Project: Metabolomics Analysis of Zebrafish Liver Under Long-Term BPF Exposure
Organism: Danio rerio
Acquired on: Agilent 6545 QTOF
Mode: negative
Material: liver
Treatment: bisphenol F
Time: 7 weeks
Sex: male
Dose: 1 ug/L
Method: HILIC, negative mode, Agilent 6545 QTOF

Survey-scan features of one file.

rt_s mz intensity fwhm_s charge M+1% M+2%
443 157.0 3.5e2 6 - - -
443 157.1 3.0e2 27 - - -
445 179.1 4.6e2 25 - - -
445 383.1 3.6e2 13 - - -
446 549.2 3.5e2 13 - - -
449 399.0 4.5e2 5 - - -
450 601.1 4.8e2 5 - - -
451 115.1 4.1e2 72 - - -
454 176.9 3.7e2 8 - - -
456 275.0 5.0e2 6 - - -
456 331.9 3.5e2 7 - - -
458 322.0 4.9e2 7 - - -
458 196.0 3.7e2 6 - - -
459 143.1 2.8e2 25 - - -
465 81.0 4.6e2 76 - - -
465 175.0 3.7e2 21 - - -
469 103.0 3.4e2 11 - - -
469 445.1 2.8e2 5 - - -
472 85.0 2.8e2 13 - - -
475 241.1 4.5e2 10 - - -
479 267.0 4.8e2 31 - - -
481 528.0 3.2e2 13 - - -
483 83.0 3.7e2 34 - - -
484 166.1 2.9e2 7 - - -
485 519.1 3.4e2 4 - - -
487 423.1 3.1e2 4 - - -
488 173.0 2.7e2 14 - - -
489 85.0 4.0e2 11 - - -
490 143.9 3.1e2 17 - - -
491 146.0 4.4e2 8 - - -
496 143.1 3.5e2 31 - - -
505 96.0 3.5e2 51 - - -
517 611.1 5.1e2 9 - - -
518 305.0 3.3e2 9 - - -
519 276.9 2.9e2 7 - - -
520 292.8 3.6e2 6 - - -
520 320.8 3.4e2 6 - - -
521 118.0 4.4e2 8 - - -
529 77.0 3.0e2 6 - - -
543 85.0 2.5e2 12 - - -
546 143.1 2.9e2 29 - - -
548 97.0 3.9e2 23 - - -
555 123.0 2.9e2 13 - - -
556 81.0 3.5e2 53 - - -
562 97.0 3.7e2 8 - - -
594 115.1 3.7e2 118 - - -
595 163.0 3.0e2 33 - - -
595 81.0 3.0e2 13 - - -
597 232.9 5.1e2 136 - - -
597 339.9 4.0e2 166 - - -
597 560.9 2.6e2 6 - - -
598 238.9 3.3e2 8 - - -
599 97.0 3.6e2 9 - - -
605 97.0 3.7e2 5 - - -
609 97.0 3.7e2 12 - - -
614 81.0 4.1e2 11 - - -
623 97.0 4.3e2 18 - - -
623 174.0 3.7e2 116 - - -
634 293.2 3.9e2 242 - - -
641 81.0 3.0e2 14 - - -
648 97.0 3.6e2 18 - - -
657 97.0 3.5e2 4 - - -
668 81.0 3.6e2 10 - - -
668 560.9 2.5e2 5 - - -
669 97.0 4.0e2 18 - - -
697 81.0 2.8e2 8 - - -
698 97.0 3.5e2 15 - - -
704 232.9 2.6e2 8 - - -
709 97.0 3.7e2 30 - - -
709 115.1 3.4e2 58 - - -
715 81.0 3.0e2 13 - - -
715 250.0 2.8e2 22 - - -
720 339.9 3.4e2 25 - - -
738 154.9 3.9e2 33 - - -
753 250.0 2.8e2 12 - - -
755 115.1 3.4e2 38 - - -
757 143.1 2.9e2 18 - - -
761 97.0 3.2e2 21 - - -
762 81.0 2.8e2 16 - - -
778 115.1 3.3e2 10 - - -
781 85.0 2.5e2 10 - - -
791 115.1 2.7e2 16 - - -
807 97.0 3.3e2 8 - - -
807 293.2 2.8e2 26 - - -
821 163.0 2.7e2 7 - - -
827 115.1 2.3e2 5 - - -
849 293.2 2.6e2 10 - - -
861 115.1 2.7e2 13 - - -
867 293.2 2.8e2 10 - - -
879 96.0 3.1e2 20 - - -
891 96.0 3.4e2 10 - - -
898 133.0 3.2e2 7 - - -
909 81.0 3.2e2 5 - - -
932 81.0 3.0e2 6 - - -
946 123.9 2.4e2 16 - - -
960 96.0 4.1e2 62 - - -
964 325.0 2.8e2 6 - - -
966 246.0 2.8e2 31 - - -
967 265.0 2.4e2 7 - - -
975 325.0 2.7e2 17 - - -
